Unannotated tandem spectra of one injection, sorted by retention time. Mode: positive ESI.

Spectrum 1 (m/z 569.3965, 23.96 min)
{99.0421, 11}
{122.1191, 13}
{144.0878, 100}
{263.2239, 10}
{265.1595, 11}
{289.1752, 11}
{305.1866, 10}
{311.2831, 48}
{331.1706, 10}
{350.2337, 12}
{353.2327, 12}
{360.1552, 17}
{366.2625, 11}
{371.2479, 14}
{372.2525, 10}
{382.2819, 17}
{387.2897, 11}
{394.2710, 13}
{395.2742, 17}
{400.2398, 10}
{415.3064, 13}
{417.2554, 11}
{425.2208, 11}
{457.3473, 13}
{468.3596, 10}
{498.3415, 59}
{516.3468, 79}
{517.3462, 49}
{535.3946, 10}
{552.3918, 25}
{553.2964, 13}
{553.4521, 11}
{554.3898, 15}
{560.1132, 11}
{566.3708, 19}
{567.3541, 30}

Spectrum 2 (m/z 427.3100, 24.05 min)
{96.0341, 31}
{105.0691, 81}
{107.0913, 38}
{117.0784, 32}
{120.0695, 34}
{121.0860, 30}
{126.0543, 37}
{141.0990, 28}
{271.1470, 50}
{277.2091, 37}
{291.1855, 28}
{292.2568, 36}
{299.1008, 32}
{303.0147, 27}
{305.2717, 31}
{312.3328, 29}
{313.0974, 64}
{315.1937, 55}
{343.1233, 39}
{355.2775, 100}
{356.3096, 31}
{363.1057, 32}
{366.2776, 38}
{369.9014, 28}
{373.2798, 79}
{383.2658, 41}
{386.3958, 41}
{394.0275, 30}
{394.3256, 28}
{395.2794, 45}
{409.1812, 31}
{409.3031, 54}
{410.3954, 38}
{411.2835, 35}
{413.2444, 43}
{425.2700, 72}

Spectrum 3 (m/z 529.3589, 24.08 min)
{268.2068, 43}
{269.2102, 7}
{327.2449, 100}
{328.2490, 24}

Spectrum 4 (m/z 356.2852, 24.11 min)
{91.0486, 53}
{92.0592, 15}
{93.0644, 27}
{95.0842, 15}
{97.0950, 14}
{105.0659, 15}
{107.0892, 21}
{109.0626, 17}
{121.0675, 100}
{133.1070, 16}
{165.0971, 23}
{195.8273, 13}
{227.1198, 26}
{254.1923, 16}
{261.9390, 17}
{283.1759, 15}
{286.2214, 16}
{291.1715, 15}
{292.0608, 13}
{293.2701, 15}
{294.0944, 14}
{295.2274, 16}
{296.2324, 22}
{298.1768, 14}
{305.2615, 26}
{313.2383, 19}
{314.0707, 13}
{317.2833, 16}
{320.2279, 16}
{321.2416, 26}
{321.3222, 14}
{326.1687, 15}
{337.3248, 14}
{338.0916, 15}
{338.3129, 13}
{354.2546, 29}

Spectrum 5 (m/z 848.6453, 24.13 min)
{294.1645, 63}
{299.2603, 77}
{309.2053, 74}
{319.2338, 55}
{324.1800, 54}
{337.1933, 69}
{342.2051, 57}
{369.2516, 58}
{375.2208, 63}
{401.0991, 66}
{407.3275, 69}
{408.2914, 57}
{415.4959, 58}
{419.3075, 57}
{423.3101, 65}
{429.2404, 72}
{471.2620, 89}
{478.3233, 69}
{490.2408, 69}
{493.8931, 71}
{501.3229, 71}
{515.2153, 54}
{523.4882, 54}
{524.2809, 62}
{524.4407, 65}
{540.0869, 100}
{561.3571, 95}
{564.4984, 58}
{571.2750, 54}
{635.3453, 69}
{642.2598, 62}
{672.3218, 54}
{712.3207, 55}
{810.3846, 86}
{832.5930, 82}
{848.6482, 68}

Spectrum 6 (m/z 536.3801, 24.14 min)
{99.0374, 31}
{102.0409, 30}
{123.0963, 30}
{130.0961, 31}
{262.0897, 48}
{270.2711, 37}
{283.1239, 41}
{290.2187, 36}
{307.2313, 29}
{310.1115, 30}
{311.1190, 38}
{313.2214, 37}
{316.0723, 49}
{324.2749, 30}
{331.1302, 50}
{339.2982, 75}
{343.2598, 32}
{354.2856, 32}
{376.1231, 31}
{386.2035, 34}
{395.3464, 30}
{401.2466, 30}
{415.2679, 45}
{417.0919, 32}
{423.1902, 64}
{449.1637, 29}
{453.2957, 30}
{457.3651, 34}
{474.3151, 34}
{480.3437, 35}
{499.4062, 36}
{501.3023, 45}
{516.3393, 45}
{518.3727, 82}
{534.3301, 100}
{534.4878, 57}

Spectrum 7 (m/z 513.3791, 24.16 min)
{94.0708, 15}
{105.0668, 38}
{115.9787, 12}
{119.0658, 15}
{123.0746, 14}
{275.2425, 15}
{284.1649, 28}
{293.2067, 17}
{296.1928, 19}
{304.1765, 14}
{309.2593, 23}
{327.1602, 14}
{327.2901, 31}
{335.2029, 14}
{339.2811, 22}
{349.2639, 28}
{355.2657, 100}
{356.2708, 100}
{371.2289, 20}
{372.1267, 13}
{374.2656, 29}
{377.2947, 13}
{382.2980, 14}
{384.2570, 12}
{419.3217, 25}
{425.3529, 15}
{438.2453, 17}
{439.2660, 26}
{445.3223, 25}
{454.2950, 13}
{461.6526, 13}
{476.3387, 19}
{479.2969, 13}
{495.2929, 17}
{510.3795, 25}
{511.3874, 58}

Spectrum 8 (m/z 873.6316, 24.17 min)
{99.0297, 12}
{216.8085, 12}
{281.1954, 14}
{307.1975, 19}
{311.2664, 12}
{320.2443, 18}
{324.2389, 14}
{327.2630, 16}
{337.2556, 16}
{338.2622, 43}
{349.2621, 14}
{353.2604, 16}
{356.2815, 12}
{370.2798, 12}
{387.1824, 13}
{395.2777, 15}
{410.3341, 12}
{412.2939, 62}
{413.2932, 71}
{414.2982, 12}
{423.2689, 16}
{445.2580, 12}
{451.3219, 15}
{470.2889, 12}
{475.3015, 14}
{489.2680, 12}
{508.2155, 13}
{513.3111, 12}
{632.1497, 12}
{701.1957, 12}
{759.5013, 12}
{803.5504, 15}
{822.5950, 16}
{840.6033, 17}
{857.5955, 89}
{858.6047, 100}

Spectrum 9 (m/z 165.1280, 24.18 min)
{95.0405, 8}
{96.0599, 7}
{103.0585, 13}
{104.0591, 11}
{105.0721, 100}
{106.0687, 24}
{109.1028, 6}
{137.1043, 5}

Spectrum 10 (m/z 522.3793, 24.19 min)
{105.0805, 56}
{106.0884, 48}
{109.1052, 77}
{123.0883, 45}
{245.1127, 55}
{281.0494, 75}
{287.2646, 55}
{292.1943, 52}
{309.1944, 97}
{313.2446, 57}
{315.0962, 50}
{317.2513, 42}
{320.2576, 43}
{327.1974, 61}
{339.2749, 54}
{340.3112, 41}
{340.4208, 47}
{355.2657, 85}
{356.2672, 69}
{357.2780, 40}
{376.2557, 41}
{382.4542, 100}
{387.3157, 72}
{389.2863, 40}
{410.2232, 39}
{415.3031, 58}
{422.3524, 40}
{437.3935, 41}
{441.2559, 55}
{453.3271, 88}
{459.3079, 47}
{471.3575, 70}
{477.2909, 40}
{486.2921, 62}
{505.3072, 58}
{520.3677, 81}

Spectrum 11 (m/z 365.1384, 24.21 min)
{95.0832, 3}
{101.0554, 3}
{105.0678, 6}
{107.0994, 4}
{109.1134, 5}
{110.0614, 5}
{113.0607, 6}
{121.1053, 6}
{151.0775, 4}
{189.8323, 3}
{261.2021, 3}
{263.2473, 3}
{271.2150, 3}
{273.1696, 14}
{276.1664, 4}
{281.2398, 3}
{282.9248, 3}
{287.2313, 3}
{300.2156, 3}
{301.1857, 3}
{305.1261, 4}
{307.2769, 3}
{313.1524, 4}
{322.0595, 4}
{327.2829, 3}
{329.1950, 4}
{331.1879, 4}
{331.2957, 8}
{338.2671, 4}
{346.2686, 3}
{348.2527, 3}
{349.1779, 6}
{349.3018, 16}
{349.4184, 4}
{363.2743, 13}
{365.1398, 100}

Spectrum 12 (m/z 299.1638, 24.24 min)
{91.9914, 27}
{105.0653, 77}
{115.0524, 69}
{116.0612, 87}
{117.1005, 100}
{119.0820, 21}
{235.1438, 73}
{254.2420, 37}
{257.9644, 31}
{264.1771, 46}
{281.1292, 33}
{281.9303, 33}
{281.9936, 35}
{282.2700, 67}
{283.3210, 19}
{284.1913, 60}
{286.1223, 58}
{297.2547, 56}

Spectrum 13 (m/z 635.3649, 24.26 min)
{291.2130, 5}
{299.1150, 4}
{309.1877, 5}
{318.1750, 4}
{319.2516, 6}
{321.1551, 5}
{325.1424, 6}
{327.2052, 7}
{353.2068, 5}
{384.1699, 24}
{385.1764, 5}
{421.2408, 9}
{422.2516, 5}
{433.2566, 20}
{434.2526, 10}
{443.2114, 100}
{444.2151, 16}
{445.1971, 5}
{457.3156, 4}
{473.3901, 5}
{499.2685, 4}
{523.4725, 8}
{529.3696, 4}
{555.4073, 4}
{600.3790, 4}
{615.3730, 4}
{618.3932, 4}
{633.3113, 9}
{633.4399, 8}
{635.3566, 24}

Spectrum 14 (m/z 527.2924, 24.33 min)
{144.0819, 1}
{291.2085, 1}
{319.2228, 1}
{327.2191, 1}
{348.1524, 1}
{372.1675, 1}
{382.4530, 2}
{438.2569, 2}
{468.2505, 1}
{491.3283, 1}
{497.2876, 21}
{498.2914, 8}
{499.2719, 2}
{510.4576, 1}
{524.3510, 1}
{525.3311, 2}
{525.4648, 1}
{527.2922, 100}

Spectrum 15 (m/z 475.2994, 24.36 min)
{113.0766, 13}
{123.0993, 13}
{127.1152, 17}
{268.2043, 17}
{279.2733, 14}
{280.1684, 17}
{291.2599, 13}
{292.1688, 19}
{309.2011, 15}
{310.0339, 12}
{311.1844, 13}
{323.1794, 16}
{333.2631, 14}
{337.2582, 14}
{339.1890, 17}
{340.3540, 16}
{342.2899, 17}
{345.0963, 13}
{348.2350, 14}
{371.2161, 13}
{382.2476, 14}
{386.2711, 13}
{401.2697, 13}
{404.3859, 15}
{415.3091, 26}
{418.0880, 16}
{419.2966, 18}
{431.3652, 23}
{435.2711, 13}
{443.2686, 13}
{456.3547, 13}
{459.2852, 26}
{459.4539, 16}
{460.1963, 14}
{473.2764, 100}
{475.3047, 78}

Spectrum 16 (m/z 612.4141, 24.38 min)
{286.1259, 10}
{291.2290, 23}
{292.2351, 22}
{317.2371, 19}
{319.2409, 9}
{323.1836, 12}
{325.1706, 10}
{327.2101, 14}
{352.2672, 13}
{355.2482, 15}
{379.2913, 9}
{381.2648, 13}
{393.2600, 23}
{397.2925, 32}
{398.3053, 11}
{399.2928, 11}
{405.3130, 12}
{414.3116, 30}
{415.3106, 100}
{416.3044, 37}
{417.2552, 9}
{421.2353, 11}
{458.2647, 10}
{462.2546, 11}
{474.2967, 10}
{476.2858, 68}
{477.2711, 31}
{556.4470, 10}
{559.3868, 10}
{560.4124, 30}
{576.3966, 9}
{578.4269, 43}
{579.4241, 15}
{596.4160, 9}
{609.3751, 16}
{610.4681, 14}

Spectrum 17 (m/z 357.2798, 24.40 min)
{91.0469, 67}
{103.0578, 53}
{109.0578, 45}
{109.1401, 46}
{117.0718, 28}
{118.0707, 33}
{125.0668, 60}
{133.0961, 62}
{162.0619, 42}
{222.0043, 41}
{269.1903, 21}
{275.2128, 61}
{276.2210, 40}
{277.2018, 34}
{281.8944, 24}
{282.2443, 33}
{288.1549, 34}
{291.2308, 32}
{297.2285, 58}
{297.3100, 54}
{298.1816, 51}
{299.1078, 24}
{302.2103, 47}
{305.2877, 100}
{306.2798, 32}
{308.1558, 46}
{320.2931, 33}
{323.2484, 94}
{337.2821, 60}
{338.2104, 45}
{338.3015, 54}
{339.3037, 51}
{340.2312, 40}
{340.3017, 34}
{355.2709, 89}
{355.4100, 31}

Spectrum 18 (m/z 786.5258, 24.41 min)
{100.1194, 6}
{107.0171, 5}
{125.0628, 6}
{133.0842, 5}
{137.1388, 5}
{149.1610, 5}
{283.2328, 5}
{288.1848, 6}
{297.0331, 5}
{325.2496, 5}
{333.1725, 6}
{365.2538, 8}
{373.1383, 6}
{384.1632, 5}
{385.2123, 5}
{389.3180, 5}
{411.2328, 6}
{411.3155, 6}
{425.2858, 7}
{429.3247, 15}
{430.3035, 5}
{447.3475, 7}
{449.2502, 6}
{486.1816, 6}
{500.2057, 5}
{517.1775, 5}
{524.1946, 5}
{581.0560, 6}
{586.2606, 5}
{680.0818, 5}
{707.4153, 5}
{729.5445, 5}
{769.4969, 40}
{770.4883, 14}
{772.4607, 7}
{786.5234, 100}

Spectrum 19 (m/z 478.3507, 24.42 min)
{105.0751, 48}
{122.1002, 35}
{135.1378, 39}
{170.0565, 37}
{279.2029, 58}
{280.1684, 39}
{291.1772, 41}
{292.2014, 36}
{302.1126, 35}
{313.2645, 33}
{318.2304, 36}
{320.1746, 38}
{327.2925, 96}
{334.1930, 39}
{343.1221, 60}
{359.2851, 41}
{369.1608, 34}
{391.2704, 34}
{398.2567, 45}
{402.1120, 37}
{404.1519, 35}
{409.1072, 33}
{413.2907, 36}
{415.2904, 33}
{420.2552, 40}
{423.3037, 60}
{435.3517, 43}
{440.0501, 34}
{440.1925, 42}
{441.2761, 55}
{445.2742, 39}
{457.3692, 35}
{459.2963, 76}
{462.3160, 44}
{476.3142, 100}
{476.3958, 64}

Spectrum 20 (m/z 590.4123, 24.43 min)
{121.0685, 38}
{133.0785, 45}
{146.0278, 43}
{270.2813, 43}
{280.1796, 59}
{289.2504, 62}
{291.2430, 65}
{292.2319, 86}
{303.1431, 39}
{309.1717, 40}
{315.1680, 92}
{321.2409, 60}
{341.1689, 42}
{385.2438, 85}
{397.1265, 39}
{397.2740, 50}
{412.2380, 39}
{416.3178, 52}
{422.3120, 41}
{430.2481, 43}
{442.2530, 66}
{444.8639, 42}
{447.2588, 43}
{454.2998, 90}
{457.1311, 40}
{457.3104, 100}
{459.2822, 48}
{481.2632, 66}
{520.3686, 39}
{527.1537, 45}
{532.3239, 47}
{553.4072, 50}
{555.1415, 40}
{587.3629, 57}
{588.4200, 55}
{588.5760, 41}

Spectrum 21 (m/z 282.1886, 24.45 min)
{95.0799, 1}
{103.0513, 1}
{105.0681, 1}
{106.0692, 1}
{107.0891, 1}
{109.0967, 1}
{116.0611, 1}
{128.0428, 1}
{129.0645, 1}
{130.0647, 4}
{131.0611, 1}
{132.0341, 1}
{132.1186, 1}
{139.0237, 1}
{141.0710, 1}
{142.0660, 2}
{142.1208, 1}
{149.0395, 1}
{155.0800, 1}
{168.0794, 1}
{206.1022, 1}
{254.1850, 2}
{255.2010, 1}
{256.1808, 1}
{267.1705, 1}
{280.1169, 1}
{282.1866, 100}

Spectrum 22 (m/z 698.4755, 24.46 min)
{227.2033, 15}
{264.7109, 6}
{282.2897, 6}
{305.1555, 6}
{330.8387, 5}
{332.2480, 6}
{341.3669, 6}
{343.2403, 5}
{349.2150, 5}
{372.0692, 5}
{377.3340, 6}
{378.9689, 6}
{379.2919, 5}
{387.2946, 11}
{431.0305, 6}
{445.2613, 5}
{457.3153, 8}
{462.2496, 6}
{466.0496, 7}
{473.2516, 6}
{475.2759, 11}
{481.3243, 6}
{486.2334, 6}
{487.3728, 5}
{488.3420, 7}
{491.1648, 8}
{651.3612, 8}
{655.2781, 6}
{681.4396, 75}
{682.4378, 35}
{683.4571, 16}
{684.4672, 7}
{695.4468, 12}
{696.4193, 6}
{696.6182, 6}
{698.4684, 100}

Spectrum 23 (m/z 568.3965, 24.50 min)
{291.2292, 8}
{321.2488, 8}
{339.2679, 17}
{340.2713, 6}
{414.3034, 100}
{415.3071, 28}
{566.4129, 5}

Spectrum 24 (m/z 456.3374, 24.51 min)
{105.0694, 20}
{107.0817, 21}
{107.9540, 22}
{123.0838, 21}
{271.2053, 20}
{281.1632, 22}
{283.1829, 26}
{293.2325, 22}
{309.2163, 28}
{315.1688, 59}
{319.1966, 36}
{321.2311, 40}
{324.2574, 20}
{333.2054, 26}
{339.3151, 100}
{343.2243, 48}
{347.3183, 22}
{354.1091, 22}
{354.3514, 19}
{366.2751, 21}
{367.9477, 27}
{376.3213, 27}
{377.3393, 19}
{384.2517, 25}
{393.9657, 22}
{397.2072, 20}
{400.0437, 20}
{402.3703, 20}
{411.2075, 21}
{413.3829, 26}
{416.1459, 25}
{419.2918, 21}
{421.3540, 36}
{437.3543, 53}
{438.3442, 22}
{454.3113, 31}

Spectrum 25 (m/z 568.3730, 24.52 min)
{321.2659, 4}
{339.2707, 11}
{340.2672, 4}
{414.3035, 100}
{415.3091, 32}
{416.3144, 5}

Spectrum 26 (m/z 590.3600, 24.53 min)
{91.0514, 1}
{121.0658, 1}
{282.2014, 1}
{291.2288, 1}
{299.1742, 1}
{313.2120, 1}
{321.2217, 1}
{341.2669, 1}
{380.2726, 1}
{415.3147, 3}
{416.3023, 5}
{417.3185, 1}
{434.3248, 1}
{436.2899, 1}
{454.2959, 13}
{455.3021, 7}
{570.3576, 1}
{572.3254, 1}
{588.4370, 1}
{590.3522, 100}

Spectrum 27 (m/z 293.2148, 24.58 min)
{95.0543, 55}
{103.0506, 34}
{105.0711, 78}
{108.0761, 30}
{108.1343, 14}
{109.0553, 31}
{115.9595, 25}
{120.0863, 26}
{123.1143, 16}
{130.9609, 13}
{134.9913, 11}
{154.0712, 40}
{167.0801, 22}
{246.8032, 8}
{252.9523, 20}
{274.8175, 8}
{274.9089, 11}
{277.1010, 6}
{278.2088, 20}
{291.2365, 100}

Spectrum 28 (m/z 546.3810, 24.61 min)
{105.0732, 18}
{107.0814, 35}
{119.0743, 17}
{121.0653, 39}
{132.0932, 11}
{257.0867, 16}
{273.6971, 13}
{291.2284, 100}
{292.3004, 12}
{293.2045, 41}
{315.2047, 16}
{316.1869, 14}
{327.2067, 17}
{333.2603, 13}
{335.2567, 19}
{341.2416, 20}
{343.1169, 12}
{347.2814, 13}
{353.2085, 12}
{355.2531, 26}
{356.2732, 15}
{397.2566, 17}
{399.2611, 16}
{413.3203, 31}
{441.2831, 18}
{442.2706, 18}
{454.4106, 16}
{455.4366, 12}
{475.1778, 12}
{486.3294, 17}
{509.3340, 20}
{524.7969, 12}
{526.3317, 14}
{530.3616, 14}
{544.3130, 31}
{546.3821, 29}

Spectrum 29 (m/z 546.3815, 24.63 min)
{89.0396, 18}
{109.1060, 18}
{120.0485, 25}
{121.0676, 47}
{133.0893, 32}
{283.1621, 23}
{289.2194, 25}
{290.1627, 23}
{291.2326, 100}
{293.2234, 20}
{295.1780, 17}
{301.1924, 38}
{317.2569, 19}
{327.2556, 29}
{335.2520, 37}
{336.2574, 26}
{342.2595, 24}
{344.2454, 22}
{353.2169, 22}
{354.2184, 18}
{355.2721, 20}
{386.2155, 21}
{397.2449, 18}
{403.2897, 26}
{409.2932, 20}
{413.3033, 40}
{454.2892, 20}
{485.3208, 24}
{509.3582, 18}
{513.3026, 18}
{527.3997, 25}
{528.3895, 22}
{529.3383, 21}
{531.3017, 30}
{543.3218, 23}
{544.3398, 24}

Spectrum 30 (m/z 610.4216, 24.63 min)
{95.0733, 7}
{227.2095, 7}
{267.1859, 8}
{299.1603, 8}
{307.1895, 7}
{347.1256, 7}
{349.1950, 8}
{350.1904, 11}
{355.2472, 8}
{369.1842, 7}
{370.2988, 6}
{399.1733, 6}
{399.2805, 12}
{407.0470, 7}
{409.2531, 10}
{411.2189, 16}
{413.2875, 7}
{414.3015, 53}
{415.3207, 8}
{440.3496, 6}
{457.3331, 9}
{476.2952, 14}
{477.3029, 10}
{481.3748, 7}
{505.2989, 7}
{506.3119, 9}
{549.3552, 9}
{550.3470, 14}
{557.4160, 8}
{568.3537, 9}
{593.4012, 100}
{594.3986, 39}
{595.4170, 17}
{607.3607, 9}
{608.3421, 9}
{610.4289, 39}

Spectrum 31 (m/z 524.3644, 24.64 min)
{91.0507, 27}
{103.0580, 23}
{107.0883, 28}
{109.1000, 27}
{144.1021, 32}
{271.1695, 36}
{291.2370, 71}
{293.2093, 100}
{297.1564, 33}
{317.2409, 33}
{322.2280, 35}
{323.1930, 27}
{327.1905, 30}
{336.2697, 32}
{337.2569, 24}
{340.2993, 37}
{371.2117, 32}
{382.4455, 46}
{389.2850, 41}
{394.1877, 31}
{411.2440, 55}
{431.3202, 30}
{442.3196, 26}
{473.3105, 33}
{484.3689, 38}
{485.3092, 31}
{489.3612, 65}
{491.3098, 36}
{503.3169, 24}
{506.3470, 65}
{507.3729, 26}
{509.3669, 40}
{521.3231, 40}
{521.5057, 24}
{522.2986, 74}
{522.5168, 26}

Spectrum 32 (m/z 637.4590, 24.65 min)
{93.0734, 20}
{144.1195, 14}
{215.1864, 12}
{260.1317, 14}
{281.1844, 12}
{283.0772, 12}
{291.2461, 13}
{301.0902, 16}
{306.3069, 16}
{321.2461, 13}
{322.2273, 16}
{327.2125, 13}
{333.6961, 13}
{343.1197, 12}
{345.1096, 13}
{361.1451, 12}
{381.2690, 16}
{399.3016, 13}
{413.2962, 20}
{439.3331, 13}
{441.1987, 17}
{447.3058, 15}
{452.2239, 16}
{469.2957, 12}
{483.3992, 100}
{484.4009, 38}
{485.3886, 12}
{501.1554, 12}
{501.4051, 42}
{502.4112, 25}
{523.4862, 21}
{537.2062, 13}
{582.3373, 16}
{619.4667, 52}
{620.4501, 31}
{635.4013, 38}

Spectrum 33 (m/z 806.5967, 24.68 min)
{278.0757, 6}
{281.9348, 7}
{287.2570, 6}
{291.1551, 6}
{299.0281, 6}
{309.2415, 8}
{332.2041, 7}
{335.1993, 6}
{338.1431, 6}
{345.2641, 6}
{352.9086, 5}
{355.2265, 5}
{356.2628, 6}
{359.1399, 6}
{392.0686, 6}
{397.2281, 7}
{405.2040, 7}
{423.3327, 6}
{435.2574, 5}
{498.3034, 7}
{521.3585, 7}
{523.3036, 6}
{530.3960, 6}
{537.4775, 10}
{591.3724, 5}
{599.2651, 8}
{619.5520, 6}
{649.2648, 6}
{671.4413, 6}
{774.5764, 8}
{789.5518, 13}
{790.6063, 22}
{791.5832, 12}
{791.8179, 7}
{791.9257, 6}
{806.5880, 100}

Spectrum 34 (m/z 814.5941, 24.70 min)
{112.9986, 24}
{269.8619, 26}
{279.1830, 24}
{286.2519, 24}
{303.2510, 23}
{323.2433, 23}
{335.2276, 78}
{351.2423, 27}
{353.2601, 51}
{354.2554, 39}
{355.2617, 60}
{356.3257, 48}
{357.2291, 26}
{360.3338, 22}
{371.2471, 62}
{385.1440, 24}
{390.2537, 27}
{395.2801, 22}
{443.2568, 31}
{463.2035, 28}
{504.3683, 25}
{505.2620, 27}
{521.2856, 24}
{531.2488, 24}
{540.3639, 40}
{547.2461, 26}
{744.5566, 43}
{745.5540, 26}
{746.5996, 33}
{761.4969, 37}
{762.5421, 69}
{763.5444, 29}
{779.8738, 26}
{780.5079, 38}
{781.3975, 26}
{798.5828, 100}

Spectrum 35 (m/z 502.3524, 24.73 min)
{103.0524, 19}
{105.0775, 14}
{113.0692, 11}
{135.1472, 11}
{267.1007, 12}
{268.2178, 12}
{269.0937, 11}
{282.2113, 26}
{289.2076, 17}
{291.2274, 100}
{292.2440, 11}
{299.1733, 18}
{309.1935, 18}
{317.3375, 14}
{323.2464, 12}
{327.2704, 32}
{328.2968, 27}
{333.2924, 12}
{337.2541, 11}
{341.2450, 25}
{353.2239, 14}
{357.1285, 18}
{359.2186, 15}
{361.2428, 25}
{385.2390, 17}
{387.2693, 13}
{401.3356, 14}
{416.2485, 13}
{429.3209, 19}
{461.2847, 21}
{482.4423, 12}
{484.3953, 20}
{486.3055, 22}
{499.3771, 13}
{500.2687, 17}
{500.3967, 11}

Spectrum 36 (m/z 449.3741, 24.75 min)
{91.0410, 3}
{97.0573, 3}
{101.0748, 4}
{106.0834, 3}
{107.0871, 3}
{116.0641, 6}
{130.0489, 4}
{251.2842, 3}
{274.1713, 5}
{277.2156, 5}
{294.2516, 3}
{295.2198, 4}
{312.2158, 3}
{325.2986, 3}
{327.2418, 3}
{339.2877, 5}
{346.3216, 13}
{347.3081, 3}
{361.9635, 3}
{384.2135, 3}
{385.3191, 3}
{386.0406, 4}
{391.3724, 21}
{392.3580, 8}
{399.3289, 5}
{403.2917, 7}
{404.1131, 4}
{407.2652, 4}
{414.3095, 14}
{415.2931, 7}
{416.3033, 3}
{431.3174, 4}
{433.3188, 4}
{434.2954, 4}
{447.3004, 14}
{449.3728, 100}

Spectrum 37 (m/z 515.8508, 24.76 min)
{103.0281, 6}
{245.0887, 6}
{268.2176, 5}
{273.2252, 6}
{277.2167, 8}
{282.2211, 35}
{284.2123, 7}
{285.1727, 6}
{293.2039, 6}
{294.2598, 5}
{306.2206, 7}
{307.0326, 5}
{311.2199, 7}
{327.2725, 15}
{328.2947, 10}
{335.2610, 8}
{341.2633, 100}
{342.2856, 10}
{343.3693, 6}
{351.2229, 8}
{355.2781, 9}
{380.9607, 6}
{385.3061, 6}
{399.3088, 6}
{407.2928, 7}
{419.2194, 6}
{426.2670, 8}
{435.4060, 6}
{457.2666, 6}
{472.9438, 8}
{475.4228, 6}
{477.2002, 6}
{478.3710, 6}
{488.1957, 5}
{513.3201, 18}
{514.2521, 7}

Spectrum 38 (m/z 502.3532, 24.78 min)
{91.0493, 13}
{93.0667, 22}
{103.0537, 19}
{107.0580, 10}
{121.0657, 34}
{133.0874, 29}
{271.1568, 18}
{289.2104, 12}
{291.2385, 100}
{292.2410, 42}
{294.2314, 18}
{297.1968, 15}
{309.1973, 13}
{327.2759, 24}
{328.2848, 43}
{331.1417, 11}
{336.2653, 18}
{341.2521, 22}
{342.2305, 13}
{347.1691, 13}
{353.2270, 23}
{387.2640, 15}
{395.2303, 14}
{397.2388, 11}
{442.2977, 11}
{447.2780, 11}
{449.2591, 14}
{459.2992, 12}
{466.3872, 12}
{467.3157, 14}
{469.3569, 12}
{482.3256, 13}
{483.3582, 16}
{484.4229, 11}
{500.2639, 14}
{500.4788, 17}

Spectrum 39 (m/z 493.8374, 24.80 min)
{105.0919, 18}
{107.0854, 25}
{263.1760, 17}
{275.1575, 20}
{275.2524, 20}
{276.1924, 24}
{282.1468, 17}
{285.1988, 20}
{291.2149, 20}
{292.2399, 22}
{293.2051, 38}
{315.2032, 18}
{318.2928, 18}
{323.2732, 20}
{327.2336, 57}
{329.1920, 22}
{334.2559, 17}
{357.2297, 22}
{359.1983, 17}
{366.3874, 18}
{375.2593, 29}
{387.2754, 37}
{390.2624, 27}
{415.3395, 24}
{419.2995, 18}
{423.3496, 18}
{438.3638, 18}
{439.3368, 20}
{441.3299, 18}
{449.3846, 18}
{451.3925, 40}
{457.3140, 24}
{461.2852, 21}
{476.3807, 22}
{491.3040, 100}
{492.3001, 63}

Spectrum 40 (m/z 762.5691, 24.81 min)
{133.0872, 4}
{275.0910, 3}
{281.2134, 3}
{287.2639, 6}
{307.1927, 3}
{309.1897, 5}
{331.2701, 4}
{349.1559, 3}
{353.2153, 8}
{357.1552, 5}
{364.1700, 3}
{375.3030, 4}
{398.2715, 8}
{399.3204, 3}
{413.3017, 6}
{425.2959, 3}
{438.3528, 3}
{455.3140, 5}
{458.1423, 3}
{504.2977, 3}
{507.3179, 7}
{511.3545, 4}
{535.2188, 4}
{537.2703, 4}
{551.2391, 3}
{563.3066, 3}
{577.5348, 10}
{591.3534, 3}
{602.3227, 3}
{744.5797, 4}
{745.5337, 30}
{746.5289, 16}
{747.5619, 4}
{749.5186, 7}
{760.5470, 10}
{762.5717, 100}

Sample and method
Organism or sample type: Micromonospora craterilacus
Instrument: micrOTOF-Q II
Preparation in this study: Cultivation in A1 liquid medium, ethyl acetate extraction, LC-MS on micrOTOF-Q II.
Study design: Marine bacterial isolates were grown in A1 liquid medium and extracted with ethyl acetate for molecular networking. The runs cover different isolates plus a medium control.
Material: culture extract
Medium: A1 liquid medium
Extract: ethyl acetate
Dataset: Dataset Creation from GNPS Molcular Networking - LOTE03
